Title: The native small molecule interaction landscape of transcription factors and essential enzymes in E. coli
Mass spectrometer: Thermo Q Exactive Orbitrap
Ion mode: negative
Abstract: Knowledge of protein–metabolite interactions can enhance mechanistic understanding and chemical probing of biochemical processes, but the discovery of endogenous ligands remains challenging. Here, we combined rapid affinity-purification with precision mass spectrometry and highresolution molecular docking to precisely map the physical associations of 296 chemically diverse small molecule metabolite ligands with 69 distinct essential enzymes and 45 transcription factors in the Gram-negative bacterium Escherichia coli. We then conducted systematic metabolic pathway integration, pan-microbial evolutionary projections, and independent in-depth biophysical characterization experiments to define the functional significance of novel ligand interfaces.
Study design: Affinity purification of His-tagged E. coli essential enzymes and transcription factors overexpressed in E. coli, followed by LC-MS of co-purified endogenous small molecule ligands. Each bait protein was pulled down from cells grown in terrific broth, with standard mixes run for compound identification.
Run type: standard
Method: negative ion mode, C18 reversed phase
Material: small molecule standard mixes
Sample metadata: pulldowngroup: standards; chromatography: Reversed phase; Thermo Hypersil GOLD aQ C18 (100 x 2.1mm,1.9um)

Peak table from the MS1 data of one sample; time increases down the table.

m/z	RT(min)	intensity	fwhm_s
793.055	6.51	8.7e4	7
699.114	6.51	8.6e4	7
590.842	6.51	7.0e4	20
651.122	6.51	6.4e4	5
323.884	6.51	5.9e4	37
569.156	6.53	1.2e5	7
425.400	6.53	1.1e5	13
433.210	6.53	1.1e5	10
777.078	6.53	1.0e5	6
843.051	6.53	1.0e5	5
341.218	6.53	1.0e5	7
351.220	6.53	9.5e4	4
581.444	6.53	8.7e4	6
403.163	6.53	8.5e4	6
715.110	6.53	8.2e4	6
489.143	6.53	8.0e4	6
745.107	6.53	7.6e4	6
265.928	6.53	6.9e4	60
449.188	6.53	6.9e4	6
521.164	6.53	5.9e4	5
505.119	6.55	1.2e5	7
549.153	6.55	1.2e5	8
425.183	6.55	1.1e5	8
663.098	6.55	1.1e5	6
439.198	6.55	9.9e4	6
365.236	6.55	9.7e4	6
855.340	6.55	9.5e4	4
675.541	6.55	7.5e4	6
861.037	6.55	7.1e4	6
544.972	6.55	6.4e4	5
308.926	6.55	5.3e4	19
709.104	6.56	9.9e4	8
585.527	6.56	9.6e4	5
408.864	6.58	8.1e4	28
761.084	6.58	7.0e4	7
479.410	6.59	1.0e5	21
174.894	6.59	7.4e4	116
734.780	6.59	6.7e4	13
312.921	6.59	5.5e4	7
397.225	6.61	9.6e4	11
620.805	6.61	8.9e4	26
848.741	6.61	8.8e4	75
523.436	6.61	6.0e4	5
286.144	6.61	5.8e4	13
297.878	6.62	7.8e4	23
329.305	6.62	5.1e4	5
425.363	6.64	1.0e5	14
557.248	6.64	1.0e5	58
367.321	6.64	7.3e4	14
576.827	6.64	6.5e4	14
375.202	6.64	6.2e4	6
655.144	6.64	6.1e4	4
279.909	6.64	6.0e4	26
538.848	6.64	5.7e4	8
439.854	6.64	5.7e4	7
380.878	6.65	5.9e4	18
230.967	6.65	5.6e4	8
424.885	6.67	5.8e4	7
492.857	6.69	6.7e4	22
524.848	6.69	6.4e4	23
573.225	6.69	6.3e4	7
876.755	6.69	5.6e4	15
439.415	6.70	9.8e4	12
734.761	6.70	9.2e4	23
495.442	6.70	7.8e4	16
583.824	6.70	6.6e4	20
601.863	6.70	6.3e4	12
638.833	6.72	7.4e4	83
663.833	6.72	5.2e4	9
704.766	6.72	4.8e4	10
636.815	6.73	1.0e5	209
651.795	6.75	1.1e5	27
391.288	6.75	8.7e4	36
360.900	6.75	7.1e4	39
536.815	6.75	6.9e4	26
511.436	6.75	6.7e4	14
307.910	6.75	6.3e4	9
264.934	6.75	6.1e4	22
810.766	6.76	7.4e4	23
422.283	6.76	6.0e4	19
880.756	6.76	5.7e4	17
232.946	6.76	5.4e4	9
244.946	6.76	4.9e4	9
463.255	6.76	4.5e4	11
878.756	6.78	7.6e4	54
357.925	6.78	7.2e4	58
832.763	6.78	7.1e4	19
704.805	6.78	6.5e4	10
529.163	6.78	6.2e4	8
283.191	6.78	4.9e4	7
284.898	6.80	8.9e4	96
250.919	6.80	8.8e4	138
308.926	6.80	7.8e4	131
456.857	6.80	7.7e4	25
834.714	6.80	6.2e4	13
375.202	6.80	5.8e4	10
211.133	6.80	5.0e4	10
439.379	6.81	9.9e4	14
573.226	6.81	6.3e4	10
322.886	6.81	5.7e4	6
734.817	6.83	6.1e4	10
554.826	6.83	5.9e4	19
574.810	6.83	5.6e4	16
506.852	6.83	5.5e4	12
523.472	6.86	9.9e4	21
749.799	6.86	5.5e4	10
451.903	6.86	5.2e4	10
467.373	6.86	5.2e4	7
567.462	6.87	6.3e4	17
410.862	6.87	6.2e4	7
165.836	6.87	5.9e4	21
896.734	6.87	5.5e4	9
552.864	6.87	5.2e4	9
521.260	6.89	5.4e4	9
446.869	6.89	5.2e4	18
539.271	6.92	5.6e4	12
552.846	6.92	5.2e4	10
497.278	6.94	1.1e5	130
544.856	6.94	7.1e4	18
635.818	6.94	6.3e4	29
557.300	6.94	5.7e4	10
467.447	6.96	1.2e5	9
294.953	6.96	5.4e4	8
543.283	6.97	1.1e5	123
521.457	6.97	8.7e4	28
686.825	6.97	6.9e4	17
473.903	6.99	6.0e4	17
355.285	7.00	9.4e4	62
590.827	7.00	7.2e4	32
365.264	7.00	6.4e4	23
233.154	7.00	6.3e4	7
565.483	7.00	5.4e4	12
297.134	7.00	5.1e4	7
383.265	7.02	1.1e5	7
431.194	7.02	1.1e5	15
549.197	7.02	8.0e4	6
499.243	7.02	7.5e4	5
443.267	7.02	7.1e4	31
507.280	7.02	6.7e4	20
373.904	7.02	5.7e4	11
343.176	7.02	5.7e4	5
498.247	7.03	1.2e5	7
591.199	7.03	1.2e5	9
613.559	7.03	1.1e5	9
641.182	7.03	1.1e5	8
597.188	7.03	9.7e4	7
331.284	7.03	9.4e4	43
200.095	7.03	8.5e4	7
725.146	7.03	8.1e4	7
787.117	7.03	7.9e4	5
227.164	7.03	6.2e4	12
645.141	7.03	6.1e4	5
407.292	7.05	1.1e5	57
463.308	7.05	7.9e4	36
803.095	7.05	7.9e4	4
433.316	7.05	7.5e4	32
429.212	7.05	6.6e4	11
416.324	7.05	5.8e4	11
435.296	7.07	1.1e5	56
374.188	7.07	7.5e4	42
511.294	7.08	1.2e5	134
550.867	7.08	1.1e5	207
481.462	7.10	1.2e5	13
557.300	7.10	6.6e4	22
537.488	7.11	7.5e4	13
553.483	7.11	6.9e4	16
499.285	7.13	1.2e5	73
360.900	7.13	7.4e4	15
284.898	7.13	6.9e4	16
794.788	7.13	6.2e4	5
467.410	7.14	7.5e4	17
453.288	7.16	7.1e4	40
878.755	7.16	5.6e4	14
730.819	7.18	7.6e4	7
432.909	7.18	5.3e4	11
650.815	7.19	8.1e4	13
614.793	7.19	7.1e4	17
240.919	7.19	5.2e4	8
479.322	7.21	6.9e4	16
326.901	7.21	5.8e4	8
279.908	7.21	5.6e4	11
175.016	7.22	5.4e4	13
481.426	7.24	1.1e5	21
565.520	7.24	8.9e4	14
672.792	7.24	7.3e4	12
609.509	7.26	8.0e4	14
469.426	7.26	7.5e4	8
210.958	7.26	7.2e4	38
841.576	7.26	6.7e4	7
229.108	7.26	5.5e4	11
456.857	7.26	5.4e4	8
421.895	7.26	5.2e4	12
451.903	7.27	5.4e4	9
397.107	7.29	6.7e4	16
551.306	7.29	5.5e4	13
311.222	7.30	7.0e4	57
734.817	7.30	6.5e4	9
227.966	7.30	6.4e4	9
519.894	7.30	5.9e4	12
493.265	7.30	5.8e4	13
